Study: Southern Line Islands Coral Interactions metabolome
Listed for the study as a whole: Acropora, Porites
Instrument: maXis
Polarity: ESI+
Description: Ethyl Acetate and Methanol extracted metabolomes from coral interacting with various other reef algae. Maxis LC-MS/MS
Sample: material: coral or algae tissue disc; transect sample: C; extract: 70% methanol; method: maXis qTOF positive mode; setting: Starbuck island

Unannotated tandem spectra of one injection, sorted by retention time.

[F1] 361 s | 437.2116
113.056 79
121.103 74
130.998 74
133.088 77
156.029 85
217.048 80
217.115 82
303.118 100
315.316 82
403.912 99

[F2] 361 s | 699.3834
137.095 61
187.062 74
231.178 66
282.270 65
337.185 66
438.194 100
482.323 61
534.294 62
561.522 68
565.737 66

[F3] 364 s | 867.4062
126.023 8
193.088 9
358.659 8
437.196 11
438.213 8
453.165 100
454.167 35
454.333 8
455.168 16
792.059 7

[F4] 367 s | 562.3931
104.105 100
116.047 62
119.087 64
178.104 69
211.151 69
234.141 64
296.081 72
302.877 65
313.268 82
332.182 65

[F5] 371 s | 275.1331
91.053 42
96.085 27
119.084 29
123.080 29
131.001 100
149.013 50
156.033 73
203.030 27
227.021 23
233.031 23

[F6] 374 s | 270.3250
91.053 16
93.024 22
126.965 14
128.024 18
156.987 19
158.189 100
159.189 17
185.121 15
197.127 15
203.051 15

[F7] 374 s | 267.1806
98.984 100
100.987 23
125.095 23
133.066 20
145.039 18
158.190 84
166.057 28
184.070 19
201.093 18
206.008 19

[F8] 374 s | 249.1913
107.086 83
121.105 64
132.077 68
139.174 100
145.020 83
145.971 86
154.937 71
167.072 66
195.123 71
243.016 64

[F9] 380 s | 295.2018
91.054 20
109.105 20
111.046 20
125.064 17
137.059 100
138.064 17
180.116 21
184.069 18
201.130 24
266.993 18

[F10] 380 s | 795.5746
104.109 91
117.091 80
235.098 75
307.110 80
350.198 85
403.244 75
507.293 78
523.586 100
633.904 78
649.397 87

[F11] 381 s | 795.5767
191.124 49
222.904 51
305.073 100
322.245 47
364.194 46
383.126 56
408.303 45
412.210 56
435.777 46
437.190 44

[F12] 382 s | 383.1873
112.990 25
119.092 18
136.053 18
221.116 53
228.059 34
279.002 15
293.055 24
302.144 100
304.148 16
367.196 27

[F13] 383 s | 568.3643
104.106 21
125.002 10
147.081 9
184.073 100
187.111 11
293.239 10
301.141 9
307.166 11
427.203 11
552.328 10

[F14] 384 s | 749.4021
169.082 72
267.137 100
290.139 70
330.143 70
347.173 93
375.266 70
381.189 77
391.284 74
401.233 95
588.303 77

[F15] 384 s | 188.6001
118.964 88
129.067 57
132.084 60
136.957 53
139.062 53
141.092 61
148.070 55
154.086 51
156.080 100
166.954 52

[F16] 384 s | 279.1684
104.105 40
119.057 34
121.028 42
131.000 45
149.022 100
152.986 37
184.075 32
205.963 34
208.079 35
224.129 74

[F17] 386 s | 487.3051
104.106 100
109.102 30
159.124 30
178.101 45
211.125 32
278.245 28
320.675 33
397.295 30
428.891 30
431.248 42

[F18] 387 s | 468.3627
104.108 100
105.106 36
184.073 95
204.104 40
251.100 36
275.073 41
294.274 38
302.139 39
303.102 36
365.023 37

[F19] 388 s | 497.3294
104.105 21
107.085 9
151.111 14
166.065 11
184.072 100
185.074 15
236.149 12
258.110 12
297.917 10
497.324 10

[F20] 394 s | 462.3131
176.992 15
245.112 13
276.107 16
329.893 15
339.279 19
383.250 19
417.239 27
418.245 32
419.254 100
460.268 21

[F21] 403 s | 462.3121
120.965 48
176.993 92
222.023 36
225.109 31
261.163 32
417.236 31
418.241 31
419.186 33
419.253 100
420.251 38

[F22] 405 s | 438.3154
142.025 11
155.010 18
180.140 8
242.157 8
266.284 100
267.287 35
284.292 33
285.293 19
364.264 11
365.269 13

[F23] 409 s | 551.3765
101.057 43
104.107 46
156.116 49
241.001 76
290.051 100
426.220 47
482.358 50
500.186 45
532.005 42
549.322 43

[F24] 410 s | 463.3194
133.104 63
155.068 59
156.078 66
183.085 56
202.997 56
229.059 69
279.864 59
292.301 74
294.034 57
337.167 100

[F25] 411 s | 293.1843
99.045 66
104.106 100
136.933 41
149.030 51
161.053 39
180.955 46
181.990 41
182.025 41
184.072 44
233.156 41

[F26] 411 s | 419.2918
139.083 74
146.979 100
171.068 63
218.787 65
225.973 73
261.168 67
305.133 81
317.720 76
321.148 98
324.024 70

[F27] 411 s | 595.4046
104.107 32
155.001 28
207.998 43
318.956 35
331.145 28
364.172 28
509.263 100
510.260 29
524.334 34
535.281 36

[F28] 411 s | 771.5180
373.249 60
375.250 48
378.307 48
419.280 49
421.237 100
475.986 49
477.246 53
506.831 55
622.208 49
768.518 61

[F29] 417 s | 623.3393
261.062 55
265.007 71
270.311 90
271.316 55
283.018 95
341.303 100
443.253 50
458.336 52
461.287 64
461.991 52

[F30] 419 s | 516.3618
104.106 47
146.981 19
147.007 17
337.653 16
357.175 15
381.150 18
457.267 50
459.284 100
460.286 32
510.301 15
